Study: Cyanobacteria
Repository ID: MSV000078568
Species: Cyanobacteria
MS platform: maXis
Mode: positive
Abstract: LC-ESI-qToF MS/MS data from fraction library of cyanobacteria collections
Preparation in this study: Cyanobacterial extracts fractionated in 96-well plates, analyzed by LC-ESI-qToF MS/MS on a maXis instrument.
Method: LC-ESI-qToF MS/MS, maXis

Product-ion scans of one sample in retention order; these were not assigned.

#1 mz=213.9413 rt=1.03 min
strong (>30%): 146.0052 137.0010 107.0011 116.0042
medium (5-30%): 97.9920 147.0066 137.9989 176.0096 125.0097 98.0110 177.0162 107.9962 117.0047 120.0029 196.9224 139.9704 98.9946 134.8293 133.1133 148.0656 138.9963 173.9818

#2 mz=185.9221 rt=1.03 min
strong (>30%): 144.9875 123.9914 105.9802 114.9853
medium (5-30%): 116.9081 134.9210 116.9811 146.9827 155.9872 168.9487 166.9933 145.9846 167.9581 138.9786 171.0647 101.0206 135.9248 137.9786 151.9115 153.9941 125.9880 135.9477 150.9519 167.9342 90.9575 98.9689 115.9823 154.9979 165.9448 106.9815 107.9667 151.9557 169.9397 158.9598 104.9790 168.9913

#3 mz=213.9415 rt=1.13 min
strong (>30%): 137.0012 146.0060 116.0049 176.0074
medium (5-30%): 107.0024 137.9993 125.0097 97.9940 147.0038 138.1287 178.9229 99.9914 177.0115 114.0618 120.9951 129.9935 186.0738 110.9967 117.0030 128.0158 108.9930 124.9919 157.0068 194.9898 138.9957

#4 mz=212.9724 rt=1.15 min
strong (>30%): 146.0056 137.0011
medium (5-30%): 116.0048 176.0090 106.9998 147.0002 137.9973 142.9651 176.0623 97.9936 129.0469 118.9484 125.0119 177.0036 125.1054

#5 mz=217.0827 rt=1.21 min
strong (>30%): 146.0070 137.0019 106.9984 116.0053
medium (5-30%): 176.0081 147.0043 177.0075 138.9977 134.9552 97.9945 137.9990 119.9991 117.0003 159.0040 201.0018 214.9594 108.9993 178.0059 140.9953 138.0891 140.0015 98.9950 178.9453 215.1780 120.9974
weak (<5%): 118.0042 167.0625 146.1401 137.0812 129.9891 148.0064 159.9354 118.9419 122.9842 178.1201

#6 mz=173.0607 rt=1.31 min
strong (>30%): 106.9984 137.0003 97.9943 116.0046 146.0060
medium (5-30%): 150.0172 125.0065 144.9877 112.9573 117.0978 140.0063 115.9807 118.0732 130.1208 156.9595 132.0026 126.0868 107.0735

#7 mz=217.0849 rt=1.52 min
strong (>30%): 137.0015 146.0067 107.0009
medium (5-30%): 116.0054 138.0003 97.9927 138.9986 176.0108 147.0046 117.0031 134.9552 196.9586 155.0143 148.0061 98.9950 140.0100 108.9952 157.0094 99.9895 175.9673 139.0448 196.9372 177.0058 178.9456 140.9974 159.0051 200.9990 141.0301
weak (<5%): 215.0946 151.1576 114.1172 132.9027 203.9780

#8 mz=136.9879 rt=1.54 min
strong (>30%): 107.0006 116.0049
medium (5-30%): 97.9958 108.9952 125.0060 129.0153 88.9215 115.9828 119.0136 98.9911 117.0031 127.9844 118.0170 100.0054 119.0809 123.9884 109.9906 118.0018 118.9419 134.9407 105.9747 107.9981 123.9729 90.9863 108.0167 110.0094 99.0901 128.0204

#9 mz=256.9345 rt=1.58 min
strong (>30%): 134.9552 178.9459
medium (5-30%): 196.9556 179.9423 176.9495 165.0979 135.9633 197.9726 149.9406 162.9497 136.9152 154.9600 214.9680 181.9408 236.9347 132.9554 136.9475 163.1476 179.9626 151.9684 196.8896 177.0406 179.1040 240.9600 89.9358 185.9625 212.9746 100.9989 199.9226

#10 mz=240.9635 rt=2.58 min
strong (>30%): 162.9736 180.9852
medium (5-30%): 199.9959 149.9904 200.8806 214.1025 164.9677 163.1503 159.0332 134.9825 223.1740 222.0131 225.1823 198.9924 239.0838 213.1310 198.9087

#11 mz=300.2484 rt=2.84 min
strong (>30%): 298.1327 162.9739 140.1458 220.1032 209.1484 219.0945 240.9860 224.0875 148.9733 241.9899 223.1025 166.9390 222.1133 156.9919 264.2325 280.0880 106.9624 194.9426 238.1049 200.1422 257.2438 225.0090 235.0593 129.0673 151.1160 197.9746 226.1238 263.0854 258.9987 163.0765 169.0826 259.1078 203.1489 207.0219 221.0740 223.9416

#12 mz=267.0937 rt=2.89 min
strong (>30%): 265.1403 176.0411 237.8776 221.1035 207.0848 146.9567 122.8607 137.0309 123.9750 173.9509 203.1049 232.1423 186.9489 109.0949 183.0162 251.2083 265.0993 237.0895 175.1050 226.0579 193.0860 208.1544 213.0930 233.0619 233.1166 235.0531 222.0840 224.1261 208.0281 209.0828 242.9907 248.1205 230.1183
